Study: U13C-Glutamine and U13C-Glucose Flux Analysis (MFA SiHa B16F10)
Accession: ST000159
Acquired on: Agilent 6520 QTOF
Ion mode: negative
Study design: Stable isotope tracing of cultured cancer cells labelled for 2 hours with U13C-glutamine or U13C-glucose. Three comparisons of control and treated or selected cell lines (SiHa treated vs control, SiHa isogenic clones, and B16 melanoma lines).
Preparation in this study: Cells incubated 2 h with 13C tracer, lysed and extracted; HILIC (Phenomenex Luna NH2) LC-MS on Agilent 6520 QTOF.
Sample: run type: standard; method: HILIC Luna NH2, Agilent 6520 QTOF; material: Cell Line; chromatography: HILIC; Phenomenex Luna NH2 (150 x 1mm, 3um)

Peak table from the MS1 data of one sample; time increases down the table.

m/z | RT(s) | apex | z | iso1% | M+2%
726.790 | 1387 | 1.1e3 | - | - | -
390.254 | 1387 | 9.6e2 | - | - | -
785.763 | 1387 | 7.6e2 | - | - | -
516.820 | 1388 | 1.3e3 | - | - | -
312.983 | 1388 | 1.1e3 | - | - | -
702.796 | 1388 | 1.0e3 | - | - | -
319.890 | 1388 | 9.5e2 | - | - | -
176.979 | 1388 | 8.6e2 | - | - | -
210.919 | 1389 | 9.5e2 | - | - | -
803.766 | 1389 | 7.7e2 | - | - | -
561.822 | 1390 | 1.1e3 | - | - | -
255.235 | 1390 | 9.3e2 | - | - | -
270.887 | 1390 | 9.3e2 | - | - | -
152.931 | 1390 | 8.9e2 | - | - | -
438.884 | 1390 | 7.4e2 | - | - | -
684.788 | 1391 | 1.3e3 | - | - | -
285.047 | 1391 | 1.2e3 | - | - | -
942.716 | 1391 | 8.8e2 | - | - | -
865.740 | 1391 | 8.3e2 | - | - | -
177.040 | 1392 | 1.1e3 | - | - | -
736.769 | 1392 | 9.6e2 | 1 | 46 | 44
459.312 | 1392 | 8.0e2 | - | - | -
98.953 | 1393 | 1.4e3 | - | - | -
233.046 | 1393 | 1.2e3 | - | - | -
254.959 | 1393 | 1.1e3 | - | - | -
543.846 | 1393 | 1.0e3 | - | - | -
538.945 | 1393 | 7.3e2 | - | - | -
275.883 | 1394 | 1.2e3 | - | - | -
374.858 | 1394 | 1.0e3 | - | - | -
447.272 | 1394 | 9.2e2 | - | - | -
314.888 | 1395 | 9.3e2 | - | - | -
275.105 | 1396 | 1.2e3 | - | - | -
698.759 | 1396 | 1.1e3 | - | - | -
941.722 | 1396 | 7.7e2 | - | - | -
562.837 | 1397 | 1.0e3 | - | - | -
491.807 | 1397 | 8.6e2 | - | - | -
484.879 | 1397 | 7.8e2 | - | - | -
443.873 | 1397 | 7.6e2 | - | - | -
762.769 | 1398 | 1.3e3 | - | - | -
208.070 | 1398 | 1.0e3 | - | - | -
423.278 | 1398 | 9.9e2 | - | - | -
285.099 | 1398 | 9.4e2 | - | - | -
314.884 | 1399 | 1.1e3 | - | - | -
376.861 | 1399 | 1.1e3 | - | - | -
576.826 | 1399 | 9.1e2 | - | - | -
372.965 | 1399 | 7.5e2 | - | - | -
254.906 | 1400 | 1.6e3 | - | - | -
604.813 | 1400 | 1.3e3 | - | - | -
708.774 | 1400 | 9.5e2 | - | - | -
235.111 | 1400 | 7.4e2 | - | - | -
275.880 | 1401 | 1.2e3 | - | - | -
787.761 | 1401 | 8.1e2 | - | - | -
595.797 | 1402 | 1.8e3 | - | - | -
150.936 | 1402 | 1.2e3 | - | - | -
362.899 | 1403 | 1.3e3 | - | - | -
208.935 | 1403 | 1.2e3 | - | - | -
741.759 | 1403 | 8.2e2 | - | - | -
143.109 | 1403 | 7.9e2 | - | - | -
332.889 | 1403 | 7.5e2 | - | - | -
597.821 | 1404 | 1.4e3 | - | - | -
192.908 | 1404 | 1.1e3 | - | - | -
270.884 | 1404 | 8.9e2 | - | - | -
672.764 | 1404 | 8.4e2 | - | - | -
306.077 | 1405 | 1.4e3 | - | - | -
317.890 | 1406 | 1.3e3 | - | - | -
521.846 | 1407 | 1.4e3 | - | - | -
255.231 | 1407 | 9.6e2 | - | - | -
516.825 | 1408 | 1.1e3 | - | - | -
665.785 | 1408 | 7.9e2 | - | - | -
941.713 | 1408 | 7.3e2 | - | - | -
603.815 | 1409 | 1.0e3 | - | - | -
376.857 | 1409 | 1.0e3 | - | - | -
727.793 | 1409 | 7.3e2 | - | - | -
735.772 | 1410 | 1.0e3 | - | - | -
361.187 | 1410 | 8.8e2 | - | - | -
330.998 | 1410 | 8.5e2 | - | - | -
376.861 | 1410 | 7.8e2 | - | - | -
276.880 | 1411 | 1.3e3 | - | - | -
275.883 | 1412 | 1.2e3 | - | - | -
806.984 | 1413 | 1.3e3 | - | - | -
168.966 | 1413 | 1.2e3 | - | - | -
312.987 | 1413 | 1.2e3 | - | - | -
381.904 | 1413 | 1.1e3 | - | - | -
157.124 | 1413 | 1.1e3 | - | - | -
475.037 | 1413 | 8.7e2 | - | - | -
210.922 | 1413 | 8.1e2 | - | - | -
997.014 | 1413 | 7.6e2 | - | - | -
359.877 | 1413 | 7.6e2 | - | - | -
882.748 | 1413 | 7.5e2 | - | - | -
340.898 | 1414 | 1.1e3 | - | - | -
276.931 | 1414 | 1.1e3 | - | - | -
134.973 | 1414 | 1.1e3 | - | - | -
460.829 | 1414 | 8.9e2 | - | - | -
473.289 | 1414 | 7.8e2 | - | - | -
176.976 | 1415 | 9.9e2 | - | - | -
543.850 | 1415 | 9.6e2 | - | - | -
312.983 | 1415 | 8.8e2 | - | - | -
727.788 | 1415 | 8.5e2 | - | - | -
708.781 | 1416 | 1.1e3 | - | - | -
376.854 | 1417 | 1.0e3 | - | - | -
605.808 | 1417 | 7.4e2 | - | - | -
623.822 | 1418 | 1.6e3 | - | - | -
492.800 | 1418 | 9.5e2 | - | - | -
659.791 | 1418 | 9.1e2 | - | - | -
285.097 | 1418 | 8.7e2 | - | - | -
350.909 | 1419 | 1.4e3 | - | - | -
459.827 | 1419 | 9.7e2 | - | - | -
193.057 | 1419 | 9.6e2 | - | - | -
208.071 | 1420 | 1.1e3 | - | - | -
263.106 | 1420 | 9.1e2 | - | - | -
576.820 | 1420 | 8.9e2 | - | - | -
362.900 | 1420 | 8.7e2 | - | - | -
733.776 | 1420 | 8.7e2 | - | - | -
381.906 | 1421 | 1.2e3 | - | - | -
314.888 | 1421 | 9.6e2 | - | - | -
581.814 | 1422 | 1.6e3 | - | - | -
120.039 | 1422 | 1.1e3 | - | - | -
254.953 | 1422 | 1.0e3 | - | - | -
432.837 | 1423 | 1.3e3 | - | - | -
614.784 | 1423 | 9.2e2 | 1 | 49 | -
432.263 | 1423 | 8.8e2 | - | - | -
253.020 | 1424 | 1.7e3 | - | - | -
562.841 | 1424 | 9.9e2 | - | - | -
611.786 | 1424 | 8.6e2 | - | - | -
276.926 | 1425 | 1.1e3 | - | - | -
434.971 | 1425 | 9.4e2 | - | - | -
863.747 | 1425 | 9.3e2 | - | - | -
276.930 | 1426 | 1.1e3 | - | - | -
491.803 | 1426 | 1.0e3 | - | - | -
134.971 | 1426 | 1.0e3 | - | - | -
475.301 | 1427 | 1.0e3 | - | - | -
432.931 | 1427 | 7.7e2 | - | - | -
701.798 | 1428 | 1.4e3 | - | - | -
319.888 | 1428 | 1.2e3 | - | - | -
422.862 | 1428 | 9.6e2 | - | - | -
265.003 | 1428 | 9.3e2 | - | - | -
777.775 | 1428 | 8.3e2 | - | - | -
864.739 | 1429 | 1.5e3 | - | - | -
545.844 | 1429 | 8.0e2 | - | - | -
217.100 | 1429 | 7.9e2 | - | - | -
270.883 | 1429 | 7.6e2 | - | - | -
330.995 | 1429 | 7.6e2 | - | - | -
340.899 | 1430 | 9.2e2 | - | - | -
605.816 | 1430 | 8.8e2 | - | - | -
210.926 | 1430 | 8.4e2 | - | - | -
595.797 | 1431 | 1.7e3 | - | - | -
356.996 | 1431 | 1.3e3 | - | - | -
176.927 | 1432 | 1.8e3 | - | - | -
198.954 | 1432 | 1.2e3 | - | - | -
175.957 | 1432 | 8.6e2 | - | - | -
417.871 | 1433 | 8.2e2 | - | - | -
295.890 | 1433 | 7.8e2 | - | - | -
598.822 | 1434 | 1.2e3 | - | - | -
742.758 | 1434 | 1.2e3 | - | - | -
673.777 | 1434 | 7.9e2 | - | - | -
648.812 | 1434 | 7.7e2 | - | - | -
174.060 | 1435 | 1.8e3 | - | - | -
195.032 | 1435 | 1.3e3 | - | - | -
177.039 | 1435 | 1.0e3 | - | - | -
191.022 | 1435 | 9.8e2 | - | - | -
804.765 | 1436 | 1.2e3 | 1 | 70 | -
698.761 | 1436 | 1.0e3 | - | - | -
208.935 | 1436 | 9.4e2 | - | - | -
597.824 | 1437 | 1.6e3 | - | - | -
516.819 | 1437 | 1.5e3 | - | - | -
285.048 | 1437 | 1.3e3 | - | - | -
664.781 | 1437 | 9.5e2 | - | - | -
255.234 | 1437 | 8.7e2 | - | - | -
762.764 | 1439 | 1.3e3 | - | - | -
550.769 | 1439 | 1.2e3 | - | - | -
492.798 | 1439 | 8.3e2 | - | - | -
840.741 | 1439 | 8.1e2 | - | - | -
379.909 | 1440 | 1.7e3 | - | - | -
192.070 | 1440 | 1.2e3 | - | - | -
192.909 | 1440 | 1.0e3 | - | - | -
276.929 | 1440 | 9.0e2 | - | - | -
332.884 | 1440 | 7.7e2 | - | - | -
438.886 | 1441 | 9.3e2 | - | - | -
691.975 | 1441 | 7.3e2 | - | - | -
544.846 | 1442 | 1.6e3 | - | - | -
725.792 | 1442 | 7.8e2 | - | - | -
168.962 | 1443 | 1.0e3 | - | - | -
543.846 | 1443 | 9.6e2 | - | - | -
641.781 | 1443 | 9.1e2 | - | - | -
277.121 | 1443 | 8.2e2 | - | - | -
254.906 | 1444 | 1.4e3 | - | - | -
624.820 | 1444 | 1.0e3 | - | - | -
778.773 | 1444 | 1.0e3 | - | - | -
294.990 | 1444 | 8.5e2 | - | - | -
356.994 | 1445 | 1.4e3 | - | - | -
516.828 | 1445 | 1.3e3 | - | - | -
196.993 | 1445 | 1.0e3 | - | - | -
717.761 | 1445 | 9.6e2 | - | - | -
582.813 | 1445 | 9.1e2 | - | - | -
295.887 | 1445 | 9.0e2 | - | - | -
422.861 | 1446 | 9.1e2 | - | - | -
374.849 | 1446 | 8.9e2 | - | - | -
726.789 | 1447 | 1.2e3 | - | - | -
270.882 | 1447 | 8.6e2 | - | - | -
603.809 | 1447 | 7.8e2 | - | - | -
